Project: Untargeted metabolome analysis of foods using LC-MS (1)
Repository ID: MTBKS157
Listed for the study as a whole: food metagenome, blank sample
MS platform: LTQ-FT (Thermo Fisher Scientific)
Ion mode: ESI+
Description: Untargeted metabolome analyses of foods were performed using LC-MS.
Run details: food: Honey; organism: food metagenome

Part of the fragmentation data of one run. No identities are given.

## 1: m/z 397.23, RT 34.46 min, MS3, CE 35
280.064:100 252.239:36 279.026:34 284.276:23 283.299:22 251.114:13 379.360:9 298.092:6 328.380:3

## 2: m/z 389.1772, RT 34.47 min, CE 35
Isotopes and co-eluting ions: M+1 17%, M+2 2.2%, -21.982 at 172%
227.131:100 299.186:39 371.224:9 228.202:7 269.294:6 329.204:5

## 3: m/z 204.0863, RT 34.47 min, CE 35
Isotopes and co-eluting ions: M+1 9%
167.942:100 114.017:61 185.969:47 137.867:32 125.941:25 156.037:20 95.878:15 144.035:12 149.935:10

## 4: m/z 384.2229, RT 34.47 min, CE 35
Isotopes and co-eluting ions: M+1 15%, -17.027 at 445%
366.231:100 367.115:83 349.120:65 348.387:35 293.144:23 293.913:16 324.917:14 330.770:12 362.937:11 285.771:10 374.749:9 295.036:8 343.122:8 315.280:8 337.885:8 323.177:8 300.139:8 312.970:7

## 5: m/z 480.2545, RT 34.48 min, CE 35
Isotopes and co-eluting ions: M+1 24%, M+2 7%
463.140:100 397.336:48 427.302:16 445.246:10 396.078:4

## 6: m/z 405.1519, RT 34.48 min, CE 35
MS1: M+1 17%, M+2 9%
387.239:100 385.049:49 285.249:42 315.239:29 359.194:23 278.284:20 243.102:16 267.177:13 316.218:11 351.431:10 300.290:8 275.178:8 243.794:6 361.142:6 366.926:6 358.279:6 345.007:6 369.281:5

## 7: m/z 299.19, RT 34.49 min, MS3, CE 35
227.085:100 269.348:25 209.133:21 290.313:12 92.383:5 241.758:4 162.540:3

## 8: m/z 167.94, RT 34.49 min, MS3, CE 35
110.014:100 126.027:74 150.079:49 138.036:29 99.043:12 127.045:7 149.447:5 123.975:4 98.068:4 95.780:4

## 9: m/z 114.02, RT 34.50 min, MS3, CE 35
95.890:100

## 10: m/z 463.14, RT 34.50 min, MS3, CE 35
397.331:100 427.148:15 445.263:15 409.339:12 417.182:9 410.234:9 427.769:7 346.288:3

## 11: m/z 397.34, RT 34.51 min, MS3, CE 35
280.144:100 279.165:39 284.200:37 283.178:20 251.249:18 379.214:13 252.221:12 297.144:9 298.288:7 361.238:6 329.389:5

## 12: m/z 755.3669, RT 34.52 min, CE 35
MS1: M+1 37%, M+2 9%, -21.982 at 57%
421.136:100 389.087:56 259.136:50 696.646:50 737.278:38 667.278:19 593.321:16 574.504:13 701.524:10 391.241:9 577.867:8 319.137:7 569.413:6 624.448:6 609.282:6 738.275:5 719.440:4 613.516:4

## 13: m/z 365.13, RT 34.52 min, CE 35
347.218:100 247.054:59 229.130:15 329.216:8 292.324:5 274.114:4 330.159:3

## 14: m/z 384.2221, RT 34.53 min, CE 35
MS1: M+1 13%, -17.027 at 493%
366.215:100 367.217:99 374.994:68 348.993:49 348.285:40 311.816:29 331.134:28 294.759:27 302.197:26 313.228:24 222.063:23 357.046:21 296.219:20 325.149:20 303.039:17 221.088:16 255.053:15 279.061:14

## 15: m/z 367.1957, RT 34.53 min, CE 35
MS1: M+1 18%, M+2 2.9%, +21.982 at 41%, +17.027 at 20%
188.022:100 350.211:84 205.241:82 186.967:59 206.055:26 327.049:18 157.987:15 308.190:13 229.164:11 331.388:8 230.146:8 281.106:8 358.877:7 292.086:7 351.234:6 224.095:6 170.013:5 109.994:4

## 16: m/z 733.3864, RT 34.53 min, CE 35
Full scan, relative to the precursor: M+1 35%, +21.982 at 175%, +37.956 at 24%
715.305:100 705.431:86 714.414:76 692.208:62 570.426:60 697.522:60 553.419:39 540.942:33 699.460:32 720.542:31 706.327:28 616.027:26 465.407:25 721.610:25 437.356:24 455.311:24 587.527:24 719.140:21

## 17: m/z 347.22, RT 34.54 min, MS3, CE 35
329.264:100 270.172:37 256.138:29 274.141:29 330.241:26 301.186:17 229.230:10 238.197:9 311.191:8 202.057:7 259.054:5 283.157:5 245.162:4 228.615:4 293.195:4 271.257:4

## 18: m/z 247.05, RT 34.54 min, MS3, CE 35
229.122:100 144.048:14 230.168:11 219.150:6 201.058:5 202.278:3

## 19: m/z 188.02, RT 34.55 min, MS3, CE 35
158.193:100

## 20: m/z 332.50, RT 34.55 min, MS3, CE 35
296.502:100 206.016:74 272.224:63 208.999:60

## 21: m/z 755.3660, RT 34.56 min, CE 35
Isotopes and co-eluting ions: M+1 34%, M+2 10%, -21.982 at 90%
389.318:100 719.306:55 737.203:50 421.231:49 742.815:48 581.441:37 695.801:34 259.194:24 592.922:23 711.594:21 539.373:20 611.358:19 689.224:16 665.237:14 406.463:13 613.307:13 574.364:10 737.844:7

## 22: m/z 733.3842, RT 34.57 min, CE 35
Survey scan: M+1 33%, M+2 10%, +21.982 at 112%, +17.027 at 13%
705.991:100 366.234:59 679.492:55 572.343:50 716.522:50 636.272:44 600.014:42 405.196:34 690.541:30

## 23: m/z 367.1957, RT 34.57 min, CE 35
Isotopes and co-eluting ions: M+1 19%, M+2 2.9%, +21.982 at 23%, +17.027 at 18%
205.912:100 188.127:88 187.151:75 350.087:22 350.750:14 302.273:7 278.090:7 308.198:6 359.834:6 296.989:5 171.088:4 333.243:3 315.032:3 157.022:3

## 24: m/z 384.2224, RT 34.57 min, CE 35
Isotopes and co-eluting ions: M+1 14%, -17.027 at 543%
366.104:100 367.058:99 313.036:78 204.929:53 348.826:51 293.686:48 290.222:40 257.932:38 191.104:27 248.198:25 274.317:21 331.266:21 338.173:19 324.731:18 260.802:17 238.041:12 294.349:10 252.226:9

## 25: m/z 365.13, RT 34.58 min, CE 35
347.128:100 247.087:57 229.145:12 329.221:9 330.218:5 348.240:4 292.145:4 274.150:4 256.240:3

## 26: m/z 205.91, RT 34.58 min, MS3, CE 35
189.097:100

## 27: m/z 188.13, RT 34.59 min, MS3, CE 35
170.245:100 60.091:51 169.158:45 158.116:34 157.086:30 152.067:23

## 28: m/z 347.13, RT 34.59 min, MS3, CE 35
329.140:100 274.260:45 330.128:44 270.102:42 301.199:24 229.068:21 256.157:19 245.030:10 273.633:8 311.161:8 271.031:7 283.280:6 257.156:5 238.136:4 214.957:4 143.930:4 241.158:3 269.116:3

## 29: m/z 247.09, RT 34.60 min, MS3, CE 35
229.105:100 230.127:13 144.011:10 202.003:5

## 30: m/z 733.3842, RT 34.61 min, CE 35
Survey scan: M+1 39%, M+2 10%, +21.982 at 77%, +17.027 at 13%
714.645:100 715.397:44 614.464:43 618.394:41 570.227:33 366.119:22 697.592:20 367.259:18 723.846:18 551.135:17 607.235:16 696.599:16 329.153:16 579.811:16 698.590:15 690.255:14 731.859:12 716.549:12

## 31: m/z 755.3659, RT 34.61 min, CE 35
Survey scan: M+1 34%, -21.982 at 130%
421.103:100 389.186:99 736.919:86 593.097:26 741.002:16 694.930:16 259.096:14 743.142:13 709.196:13 539.531:13 319.039:12 418.999:11 683.287:11 737.752:11 719.287:10 711.316:9 636.486:7 728.371:6

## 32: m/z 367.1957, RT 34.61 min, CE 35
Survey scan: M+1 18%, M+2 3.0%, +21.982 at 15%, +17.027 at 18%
188.055:100 204.926:74 205.837:69 350.251:66 186.998:57 332.101:23 332.956:18 170.180:13 158.185:12 327.253:8 151.906:8 315.194:8 169.087:7 268.832:7 188.927:5 248.047:4 151.154:4 296.094:4

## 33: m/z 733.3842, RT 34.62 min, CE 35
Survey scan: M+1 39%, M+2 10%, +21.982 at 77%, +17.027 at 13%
716.056:100 571.978:54 556.415:49 425.397:41 680.287:31 619.245:22 368.004:17 618.590:17 549.843:17 241.164:15 259.067:15 608.230:12 699.129:10 510.365:8 530.224:8 553.967:7 366.769:7 350.679:7

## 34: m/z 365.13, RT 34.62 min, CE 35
347.217:100 247.029:58 229.099:14 292.121:7 329.062:6 274.176:5

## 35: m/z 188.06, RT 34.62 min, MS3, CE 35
170.233:100 80.827:28 108.050:16 152.122:10

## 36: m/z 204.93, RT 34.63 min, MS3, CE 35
176.497:100 130.344:42

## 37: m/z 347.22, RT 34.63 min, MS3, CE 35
329.132:100 274.030:39 330.140:36 270.227:30 301.184:26 229.123:19 256.107:12 283.228:10 259.207:7 254.083:5 311.205:5 238.167:5 269.148:5 312.218:5 245.309:4 257.222:4 215.188:4 188.063:3

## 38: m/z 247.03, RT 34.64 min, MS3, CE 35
229.108:100 230.192:12 144.051:10 202.106:6 201.063:3

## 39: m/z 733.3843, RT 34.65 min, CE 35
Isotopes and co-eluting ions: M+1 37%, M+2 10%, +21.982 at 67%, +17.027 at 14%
716.491:100 654.284:91 471.390:57 422.267:55 686.144:55 698.271:53 264.988:49 318.052:43 691.385:40 572.234:35 532.142:35 554.622:32 518.399:30 489.567:20

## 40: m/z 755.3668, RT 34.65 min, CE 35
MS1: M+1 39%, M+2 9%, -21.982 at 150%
738.415:100 389.276:48 731.299:42 422.270:33 720.088:31 623.692:30 729.491:28 390.033:23 717.274:23 503.560:21 681.371:14 638.339:13 540.369:13 697.621:12 404.991:12 471.123:10 654.381:7 501.414:7

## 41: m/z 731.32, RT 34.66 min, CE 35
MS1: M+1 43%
713.183:100 719.117:40 569.210:36 365.215:33 421.164:29 704.356:22 525.580:21 694.379:21 712.052:21 680.621:20 554.323:18 265.211:16 551.397:16 685.147:14 356.172:14 691.299:13 707.735:11 713.933:10

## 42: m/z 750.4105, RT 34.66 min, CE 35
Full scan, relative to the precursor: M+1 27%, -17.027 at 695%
732.567:100 733.510:56 731.934:45 660.394:32 714.466:32 728.005:23 269.132:19 522.510:15 678.168:15 584.484:13 651.228:13 477.209:13 634.252:12 585.545:12 569.650:10 396.373:10 612.459:9 473.289:9

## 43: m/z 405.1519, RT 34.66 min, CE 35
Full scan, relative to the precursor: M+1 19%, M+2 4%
387.222:100 385.155:88 316.180:39 386.387:38 243.131:16 360.240:15 361.132:15 302.964:14 323.221:10 393.393:10 290.218:9 333.036:9 291.304:6 350.688:6 345.238:5 359.338:5 246.170:5 288.027:5

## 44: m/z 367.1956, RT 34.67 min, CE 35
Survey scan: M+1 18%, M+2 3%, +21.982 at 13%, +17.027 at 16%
186.986:100 204.871:83 349.231:26 204.242:7 169.096:6 151.099:5 157.018:5 248.171:4

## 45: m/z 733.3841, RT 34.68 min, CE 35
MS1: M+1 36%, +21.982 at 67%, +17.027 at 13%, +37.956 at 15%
716.166:100 392.389:23 578.531:23 690.469:22 391.042:18 420.682:16 458.698:16 552.411:15 437.510:13 698.866:13 720.209:13 480.311:11 697.788:9 487.977:9 611.029:9 653.829:8 644.293:7 604.988:7

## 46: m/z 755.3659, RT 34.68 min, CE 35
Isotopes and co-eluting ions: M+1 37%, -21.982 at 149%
422.246:100 710.302:68 419.118:66 738.463:48 260.135:41 389.327:33 546.465:27 317.920:20 340.402:16 597.510:14 712.516:11 404.970:11

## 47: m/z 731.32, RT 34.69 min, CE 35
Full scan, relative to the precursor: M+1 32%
667.960:100 568.474:93 557.357:88 545.381:86 664.199:74 532.224:63 551.241:60 695.315:57 365.328:56 687.540:50 319.881:43 669.079:34 260.001:32 422.226:30 531.457:25 238.067:23 686.045:18

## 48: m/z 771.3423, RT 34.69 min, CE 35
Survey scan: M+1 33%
753.280:100 730.518:97 591.244:57 690.191:36 666.397:23 656.158:13 675.223:13 559.586:11 420.191:10 700.146:10 421.964:10 681.191:9 574.945:8 406.398:7 405.142:6 412.354:6 249.270:5 420.908:4

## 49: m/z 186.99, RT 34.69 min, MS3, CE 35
169.034:100 151.027:79 156.860:54 97.176:6

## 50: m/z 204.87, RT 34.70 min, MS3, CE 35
169.136:100

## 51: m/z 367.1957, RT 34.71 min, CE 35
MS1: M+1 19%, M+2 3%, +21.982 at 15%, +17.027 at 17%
186.996:100 204.790:90 349.205:26 348.232:14 157.026:8 168.995:6 151.064:5 247.001:4

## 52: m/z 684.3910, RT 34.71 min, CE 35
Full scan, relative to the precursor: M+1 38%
318.189:100 666.242:47 648.268:25 630.115:19 644.514:10 657.055:9 512.504:8 201.125:8 486.493:7 569.582:7 421.290:6 438.508:5 577.465:5 558.147:5 547.416:5 605.497:4 657.863:4 612.150:3

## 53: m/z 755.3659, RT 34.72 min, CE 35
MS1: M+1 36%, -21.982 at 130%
738.312:100 389.222:58 720.093:56 636.895:47 730.082:45 422.414:44 512.310:43 712.162:28 576.195:27 379.278:19 674.498:15 390.070:15 666.375:12 564.546:10

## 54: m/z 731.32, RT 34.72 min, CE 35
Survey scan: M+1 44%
710.168:100 682.880:28 568.980:19 364.204:18 687.249:17 713.046:15 708.838:13 365.291:11 697.520:10 534.143:9 523.431:8 391.233:6 599.157:5 713.723:4 677.111:3

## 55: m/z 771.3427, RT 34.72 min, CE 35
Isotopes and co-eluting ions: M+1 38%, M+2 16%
752.015:100 680.928:39 753.467:37 744.378:26 704.315:24 588.421:21 421.152:20 591.093:19 598.438:17 759.029:16 563.410:14 639.246:14 404.202:13 710.967:12 609.303:9 625.093:9 760.526:9 285.218:8

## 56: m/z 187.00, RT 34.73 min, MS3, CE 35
157.111:100 169.043:75 151.007:43 139.001:18 127.383:7 132.954:6 123.129:4

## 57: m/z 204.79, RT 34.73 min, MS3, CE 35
136.228:100 137.088:90 167.704:78

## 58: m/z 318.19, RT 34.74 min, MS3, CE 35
201.068:100 281.847:14 310.883:4

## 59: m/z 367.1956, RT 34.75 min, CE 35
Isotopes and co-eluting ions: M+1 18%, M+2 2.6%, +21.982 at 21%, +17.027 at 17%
187.062:100 204.872:86 349.173:23 348.344:13 169.025:5 151.032:4 248.087:3 156.979:3 247.089:3 276.166:3

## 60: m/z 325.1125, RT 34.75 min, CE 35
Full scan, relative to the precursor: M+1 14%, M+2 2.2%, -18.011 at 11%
288.912:100 268.170:34 269.148:29 270.926:27 162.897:15 308.071:13 307.041:13 258.939:11 144.842:8 258.211:6 126.903:3

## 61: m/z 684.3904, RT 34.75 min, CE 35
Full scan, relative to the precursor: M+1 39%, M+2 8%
318.253:100 665.902:16 630.587:9 200.988:7 300.267:7 648.266:7 503.923:6 652.306:5 657.249:4 618.685:4 486.040:4 522.387:4 647.516:3 505.468:3

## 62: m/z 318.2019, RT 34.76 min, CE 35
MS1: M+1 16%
200.985:100 300.220:16 205.101:11 173.055:9 273.209:5 282.158:4

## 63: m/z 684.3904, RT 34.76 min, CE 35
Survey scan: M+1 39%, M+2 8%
667.144:100 319.244:89 318.133:63 658.217:28 668.164:27 631.255:15 523.877:15 412.794:14 649.323:14 594.660:13 507.826:12 570.188:12 421.395:11 443.135:10 533.298:9 439.702:9 200.956:9 580.599:8

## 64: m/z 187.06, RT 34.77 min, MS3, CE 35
169.025:100 156.981:88 150.489:36 151.176:33 93.095:4

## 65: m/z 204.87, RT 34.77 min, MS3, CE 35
114.030:100 187.953:70 169.202:35 136.252:28 186.912:25

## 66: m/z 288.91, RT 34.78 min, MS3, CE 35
253.054:100 270.934:47 187.094:22 245.197:15 210.886:14 150.991:12 235.209:9 242.882:8 188.980:7 194.853:6 162.804:5 144.766:5 99.297:4

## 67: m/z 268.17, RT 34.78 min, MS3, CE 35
212.100:100 251.998:8 253.219:3

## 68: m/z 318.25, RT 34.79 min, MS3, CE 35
201.024:100 300.288:23 204.998:15 183.008:3

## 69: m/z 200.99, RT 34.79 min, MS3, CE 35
173.069:100 85.986:7

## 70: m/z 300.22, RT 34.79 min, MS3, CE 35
282.048:100 200.919:89 215.056:73 240.118:54 86.367:51 247.543:37 244.074:35 209.857:22 283.488:16 272.492:16 203.278:11

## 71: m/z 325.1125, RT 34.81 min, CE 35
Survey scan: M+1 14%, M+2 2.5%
289.015:100 268.175:93 271.055:26 288.314:26 269.139:26 307.075:20 258.837:18 308.168:18 162.877:17 144.919:10 253.034:7 126.985:4 212.106:3

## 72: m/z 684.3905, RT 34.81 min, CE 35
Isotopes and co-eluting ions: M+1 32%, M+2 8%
318.235:100 666.659:35 630.562:19 655.143:18 668.733:11 672.542:10 648.349:10 560.859:10 656.779:9 486.437:7 522.279:7 620.172:7 523.248:7 582.343:6 600.246:5 478.209:5 559.222:4 622.338:4

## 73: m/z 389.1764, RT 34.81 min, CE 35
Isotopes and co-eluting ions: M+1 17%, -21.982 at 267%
227.192:100 299.233:10 371.418:5 329.209:4 228.266:4

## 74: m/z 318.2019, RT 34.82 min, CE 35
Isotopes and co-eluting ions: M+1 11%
201.006:100 300.170:13 205.097:12 173.095:9 282.054:4
